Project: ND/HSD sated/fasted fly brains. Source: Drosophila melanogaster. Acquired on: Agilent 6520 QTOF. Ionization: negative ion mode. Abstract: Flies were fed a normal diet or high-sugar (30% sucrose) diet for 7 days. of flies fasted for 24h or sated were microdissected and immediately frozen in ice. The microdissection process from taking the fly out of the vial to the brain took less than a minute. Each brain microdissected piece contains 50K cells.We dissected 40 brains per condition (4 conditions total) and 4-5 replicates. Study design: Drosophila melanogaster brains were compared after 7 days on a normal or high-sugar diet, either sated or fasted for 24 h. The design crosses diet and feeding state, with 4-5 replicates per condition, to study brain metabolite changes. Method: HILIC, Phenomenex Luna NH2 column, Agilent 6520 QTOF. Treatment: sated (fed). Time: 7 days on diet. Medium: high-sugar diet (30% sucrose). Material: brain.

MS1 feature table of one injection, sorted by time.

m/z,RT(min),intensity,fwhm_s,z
254.957,24.16,7.1e2,5,-
595.792,24.19,8.0e2,7,-
330.851,24.19,7.4e2,6,-
983.993,24.21,8.5e2,7,-
354.854,24.23,9.5e2,6,-
399.861,24.26,9.2e2,20,-
176.931,24.28,1.1e3,23,-
339.899,24.33,9.7e2,17,-
254.959,24.33,8.8e2,13,-
253.005,24.34,1.4e3,7,-
276.881,24.34,8.1e2,19,-
371.871,24.36,1.0e3,8,-
726.790,24.36,7.2e2,40,-
270.883,24.38,2.4e3,6,-
252.924,24.38,1.6e3,33,-
371.868,24.38,1.1e3,39,-
358.880,24.41,1.5e3,21,-
235.920,24.41,6.9e2,20,-
288.907,24.43,1.6e3,20,-
212.911,24.43,1.1e3,18,-
1030.014,24.43,8.6e2,107,-
432.827,24.44,7.8e2,19,-
233.043,24.46,8.2e2,21,-
380.904,24.48,1.9e3,139,-
560.806,24.48,1.2e3,98,-
272.881,24.48,1.2e3,16,-
252.925,24.51,1.4e3,11,-
353.859,24.51,1.0e3,20,-
681.788,24.51,8.8e2,21,-
212.915,24.51,8.2e2,9,-
196.905,24.53,1.4e3,21,-
559.809,24.53,7.7e2,23,-
392.853,24.53,7.0e2,9,-
416.872,24.54,1.6e3,87,-
455.835,24.54,1.4e3,162,-
399.862,24.54,1.1e3,21,-
339.897,24.54,1.1e3,43,-
637.784,24.54,1.1e3,52,-
253.018,24.54,8.7e2,16,-
114.928,24.54,7.1e2,12,-
761.763,24.54,7.1e2,11,-
254.907,24.56,1.6e3,73,-
580.815,24.56,1.6e3,135,-
330.903,24.56,1.6e3,35,-
186.976,24.56,1.4e3,48,-
176.934,24.56,1.3e3,15,-
390.866,24.56,8.8e2,18,-
595.799,24.56,8.4e2,27,-
150.938,24.56,8.3e2,31,-
285.048,24.56,7.6e2,11,-
684.788,24.56,7.0e2,19,-
214.914,24.58,2.2e3,27,-
313.900,24.58,7.9e2,31,-
356.994,24.58,7.1e2,60,-
640.784,24.59,8.2e2,82,-
597.824,24.59,7.1e2,36,-
761.770,24.64,7.4e2,11,-
150.943,24.66,9.5e2,25,-
759.770,24.66,8.5e2,224,-
306.075,24.68,8.5e2,14,-
176.980,24.68,6.9e2,10,-
372.861,24.69,1.1e3,10,-
637.789,24.71,8.9e2,17,-
622.822,24.73,1.3e3,65,-
214.917,24.74,1.4e3,9,-
252.924,24.74,1.2e3,25,-
502.838,24.74,9.9e2,113,-
595.788,24.76,9.4e2,7,-
254.957,24.76,7.7e2,9,-
311.903,24.78,1.7e3,32,-
683.789,24.78,7.2e2,69,-
390.870,24.81,8.1e2,23,-
621.825,24.81,7.7e2,96,-
348.860,24.81,7.3e2,11,-
291.082,24.83,7.4e2,22,-
432.833,24.83,7.2e2,10,-
330.905,24.84,1.3e3,38,-
198.952,24.88,7.6e2,12,-
332.888,24.88,7.2e2,17,-
186.979,24.91,7.9e2,10,-
983.997,24.93,1.0e3,5,-
691.975,24.93,7.5e2,31,-
314.896,24.96,1.0e3,8,-
516.811,25.01,8.2e2,11,-
413.874,25.04,1.3e3,12,-
314.896,25.04,1.2e3,6,-
254.958,25.04,8.5e2,7,-
197.042,25.04,8.5e2,16,-
198.955,25.04,8.4e2,13,-
392.853,25.04,7.2e2,11,-
288.910,25.06,1.7e3,73,-
272.881,25.06,1.0e3,41,-
416.873,25.08,1.4e3,46,-
442.870,25.08,1.2e3,16,-
94.981,25.08,9.4e2,9,-
270.930,25.08,9.2e2,6,-
275.879,25.08,9.0e2,8,-
595.792,25.08,8.5e2,6,-
255.234,25.08,8.1e2,26,-
176.933,25.09,1.1e3,13,-
